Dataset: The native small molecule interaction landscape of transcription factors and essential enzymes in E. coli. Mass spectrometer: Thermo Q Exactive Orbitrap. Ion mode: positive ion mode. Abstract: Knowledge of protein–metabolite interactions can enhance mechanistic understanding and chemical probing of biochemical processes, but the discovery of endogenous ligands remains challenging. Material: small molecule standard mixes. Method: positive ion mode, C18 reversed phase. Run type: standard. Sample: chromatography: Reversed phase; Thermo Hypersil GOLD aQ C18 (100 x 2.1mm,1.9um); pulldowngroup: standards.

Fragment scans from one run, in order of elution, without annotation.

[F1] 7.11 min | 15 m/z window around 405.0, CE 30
- S, over 40%: 93.037, 100.112, 107.053, 143.118, 167.055, 169.035, 171.149, 183.050, 399.349, 404.156
- M, 10 to 40%: 57.071, 58.066, 69.071, 75.027, 77.042, 80.948, 81.070, 83.086, 95.086, 100.076, 109.102, 400.351

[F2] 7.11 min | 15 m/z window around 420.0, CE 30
- S, over 40%: 57.071, 71.086, 149.023, 253.042, 365.167
- M, 10 to 40%: 69.070, 85.102, 91.054, 93.037, 95.086, 107.053, 119.086, 167.055, 254.045, 309.105, 366.171, 413.267
- W, up to 10%: 81.070, 83.086, 90.977, 153.070, 237.079

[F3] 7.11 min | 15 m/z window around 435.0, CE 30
- S, over 40%: 57.071, 67.055, 69.071, 71.086, 80.948, 81.070, 83.086, 89.060, 90.977, 93.037, 95.086, 97.102, 107.052, 109.101, 123.117, 167.055, 169.035, 183.050, 226.951, 239.149, 410.381, 419.337

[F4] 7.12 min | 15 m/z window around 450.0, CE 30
- S, over 40%: 57.071, 93.037, 428.133, 445.160
- M, 10 to 40%: 69.071, 71.086, 80.948, 81.070, 83.086, 89.060, 95.086, 97.102, 109.101, 149.023, 165.091, 239.148, 253.043, 421.230, 429.137, 437.311, 443.332, 449.355

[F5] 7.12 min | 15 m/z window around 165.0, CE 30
- S, over 40%: 51.941, 72.938, 89.071, 90.948, 104.964, 107.086, 109.065, 119.951, 122.974, 123.080, 132.959, 149.023, 163.039, 163.111
- M, 10 to 40%: 67.936, 72.045, 81.070, 95.049, 96.938, 114.948, 150.969, 158.154

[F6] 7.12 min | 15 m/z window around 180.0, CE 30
- S, over 40%: 51.941, 119.951, 123.080, 132.959, 149.023, 159.013, 163.977
- M, 10 to 40%: 67.935, 81.070, 93.070, 95.086, 102.948, 105.034, 107.086, 116.966, 121.101, 130.982, 137.096, 150.951, 173.078, 177.956, 179.106

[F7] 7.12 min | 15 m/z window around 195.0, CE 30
- S, over 40%: 57.071, 69.070, 74.097, 81.070, 83.086, 89.060, 93.070, 95.049, 95.086, 107.086, 111.117, 121.101, 139.112, 187.009, 191.143, 195.174
- M, 10 to 40%: 55.055, 100.076, 109.102, 123.080, 156.998, 167.070

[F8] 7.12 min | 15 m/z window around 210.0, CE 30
- S, over 40%: 202.964
- M, 10 to 40%: 57.071, 69.070, 80.948, 81.070, 95.050, 95.086, 107.086, 109.101, 121.101, 141.000, 149.023, 158.027, 160.917, 171.014, 177.956, 186.969, 188.948, 191.972, 201.024, 209.115, 209.153

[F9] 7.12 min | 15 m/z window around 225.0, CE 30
- S, over 40%: 57.071, 69.070, 81.070, 90.977, 93.070, 95.050, 95.086, 141.000, 215.040, 219.174, 223.076, 224.128, 225.043
- M, 10 to 40%: 53.039, 83.086, 107.086, 109.101, 121.101, 123.081, 165.054, 185.029, 219.047

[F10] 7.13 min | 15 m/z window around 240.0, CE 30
- S, over 40%: 237.079
- M, 10 to 40%: 57.071, 69.070, 71.086, 81.070, 83.086, 91.058, 95.086, 109.101, 208.883, 223.063, 226.893, 235.169, 237.147, 238.080, 239.072
- W, up to 10%: 55.055, 67.055, 89.060, 107.086, 121.101, 218.868

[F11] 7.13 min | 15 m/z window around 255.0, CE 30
- S, over 40%: 57.071, 69.071, 71.086, 81.070, 83.086, 95.086, 109.101, 149.023, 209.117, 218.868, 249.184, 253.042
- M, 10 to 40%: 51.941, 55.055, 67.055, 93.070, 95.049, 97.101, 98.984, 153.069, 251.127, 253.141

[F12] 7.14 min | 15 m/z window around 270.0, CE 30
- S, over 40%: 57.071, 69.071, 71.086, 81.070, 83.086, 95.086, 109.101, 218.868
- M, 10 to 40%: 51.941, 55.055, 67.055, 85.102, 88.076, 93.070, 97.101, 107.086, 121.101, 123.117, 163.148, 219.872, 220.885, 236.878

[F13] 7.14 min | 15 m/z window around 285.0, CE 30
- S, over 40%: 57.071, 69.071, 81.070, 95.086, 149.023, 218.868, 282.278, 284.295
- M, 10 to 40%: 55.055, 67.055, 71.086, 83.086, 88.076, 97.101, 102.949, 109.102, 208.884, 220.884, 236.878, 239.070, 283.259, 285.299

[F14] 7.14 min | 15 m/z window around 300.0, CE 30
- S, over 40%: 57.071, 69.071, 81.070, 83.086, 95.086, 109.101, 218.868, 282.279, 299.061
- M, 10 to 40%: 55.055, 67.055, 71.086, 90.977, 93.037, 97.102, 121.101, 135.117, 149.023, 219.870, 237.111, 293.174, 299.294

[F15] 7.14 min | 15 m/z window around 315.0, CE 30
- S, over 40%: 77.042, 91.058, 93.037
- M, 10 to 40%: 57.071, 59.032, 61.011, 69.070, 71.086, 73.047, 75.027, 79.021, 97.102, 105.073, 313.273
- W, up to 10%: 83.086, 85.102, 86.097, 95.016, 111.117, 119.089, 133.104, 209.117

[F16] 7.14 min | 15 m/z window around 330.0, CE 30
- S, over 40%: 75.027, 93.037, 95.061, 325.292
- M, 10 to 40%: 57.071, 121.040, 164.082, 326.294, 328.319
- W, up to 10%: 59.032, 67.055, 69.071, 71.086, 77.042, 83.086, 95.086, 98.985, 109.101, 313.277, 329.322, 330.126, 330.335

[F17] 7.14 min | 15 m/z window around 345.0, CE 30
- S, over 40%: 91.058, 93.037, 329.323
- M, 10 to 40%: 59.032, 61.011, 73.047, 75.027, 77.042, 105.073, 330.326, 343.339
- W, up to 10%: 57.071, 69.071, 71.086, 79.022, 83.086, 97.102, 111.117, 119.089, 133.104, 145.104, 331.325

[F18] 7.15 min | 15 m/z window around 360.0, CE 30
- S, over 40%: 93.037
- M, 10 to 40%: 57.071, 69.070, 71.086, 75.027, 81.070, 83.086, 85.102, 95.086, 109.101, 341.305, 345.318, 353.266, 354.270, 358.367
- W, up to 10%: 67.055, 90.977, 97.102, 107.052, 109.032, 253.042, 267.268

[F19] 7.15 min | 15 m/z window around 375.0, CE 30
- S, over 40%: 75.027, 77.042, 91.058, 93.037
- M, 10 to 40%: 55.055, 57.071, 61.011, 69.070, 71.086, 73.047, 79.021, 81.070, 83.086, 95.086, 97.102, 105.074, 109.101, 329.323, 343.338, 357.208, 357.354, 369.315

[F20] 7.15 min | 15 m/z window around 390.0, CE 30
- S, over 40%: 149.023
- M, 10 to 40%: 57.071, 67.055, 69.071, 71.086, 81.070, 83.086, 93.037, 95.086, 107.052, 109.101, 167.034, 167.055, 169.035, 197.201, 383.335, 385.333
- W, up to 10%: 75.027, 97.102, 150.027, 377.354, 384.336

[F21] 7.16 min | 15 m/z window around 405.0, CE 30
- S, over 40%: 93.037, 100.112, 107.052, 167.055, 169.034, 399.348, 404.155
- M, 10 to 40%: 57.071, 58.066, 69.070, 72.081, 75.027, 80.948, 81.070, 91.058, 95.086, 109.101, 117.073, 143.117, 171.149, 183.050, 400.350

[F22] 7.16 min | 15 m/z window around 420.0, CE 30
- S, over 40%: 57.071, 71.086, 85.102, 93.037, 107.052, 119.086, 149.023, 253.042, 365.167
- M, 10 to 40%: 69.071, 80.948, 81.070, 89.060, 91.055, 95.086, 97.102, 109.102, 127.148, 167.055, 309.105, 366.173, 413.268

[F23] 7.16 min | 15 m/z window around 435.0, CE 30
- S, over 40%: 90.977, 95.086, 167.055, 410.379
- M, 10 to 40%: 57.071, 69.070, 71.086, 80.948, 81.070, 83.086, 85.102, 89.060, 93.037, 97.101, 107.053, 109.101, 123.117, 169.034, 183.050, 226.951, 239.148, 419.338

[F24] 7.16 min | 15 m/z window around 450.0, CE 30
- S, over 40%: 57.071, 89.060, 428.133, 445.160
- M, 10 to 40%: 69.071, 71.086, 80.948, 81.071, 83.086, 93.037, 95.086, 109.101, 123.117, 133.086, 149.023, 165.091, 239.148, 429.139, 437.312, 443.336, 446.160, 449.352

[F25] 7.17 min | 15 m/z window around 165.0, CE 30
- S, over 40%: 81.070, 89.071, 90.948, 104.964, 107.086, 109.065, 122.974, 123.080, 132.959, 163.039, 163.111
- M, 10 to 40%: 51.941, 72.045, 72.938, 108.959, 114.948, 119.951, 149.023, 150.969, 158.017, 158.154, 163.977

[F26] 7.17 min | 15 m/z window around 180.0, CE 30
- S, over 40%: 51.941, 119.951, 123.080, 132.959, 159.013, 163.977
- M, 10 to 40%: 67.936, 81.070, 83.930, 95.086, 102.948, 105.034, 107.086, 116.966, 121.101, 130.982, 149.023, 150.951, 173.078, 177.956, 179.106, 180.101

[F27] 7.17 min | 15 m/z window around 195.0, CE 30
- S, over 40%: 57.071, 69.070, 74.097, 81.070, 83.086, 89.060, 95.049, 95.086, 107.086, 109.101, 111.117, 121.101, 139.111, 187.008, 195.174
- M, 10 to 40%: 100.076, 119.086, 123.080, 135.117, 167.070, 191.143, 194.117

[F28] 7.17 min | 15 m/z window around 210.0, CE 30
- S, over 40%: 202.964
- M, 10 to 40%: 57.071, 69.071, 80.948, 81.070, 83.086, 95.049, 95.086, 107.086, 109.101, 141.000, 149.023, 158.027, 160.917, 171.014, 177.956, 186.969, 191.143, 191.972, 201.024, 209.117, 209.153

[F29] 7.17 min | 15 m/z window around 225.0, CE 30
- S, over 40%: 90.977, 223.076
- M, 10 to 40%: 53.039, 57.071, 69.071, 81.070, 83.086, 93.070, 95.050, 95.086, 107.086, 109.101, 121.101, 141.000, 165.055, 185.029, 192.962, 215.040, 219.046, 219.174, 224.128, 225.042

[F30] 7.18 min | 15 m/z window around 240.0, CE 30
- S, over 40%: 237.079
- M, 10 to 40%: 55.055, 57.071, 67.055, 69.071, 71.086, 81.070, 83.086, 91.058, 95.086, 107.086, 109.101, 208.883, 223.064, 226.893, 235.169, 237.147, 238.080, 239.074
- W, up to 10%: 73.047, 89.060, 121.101
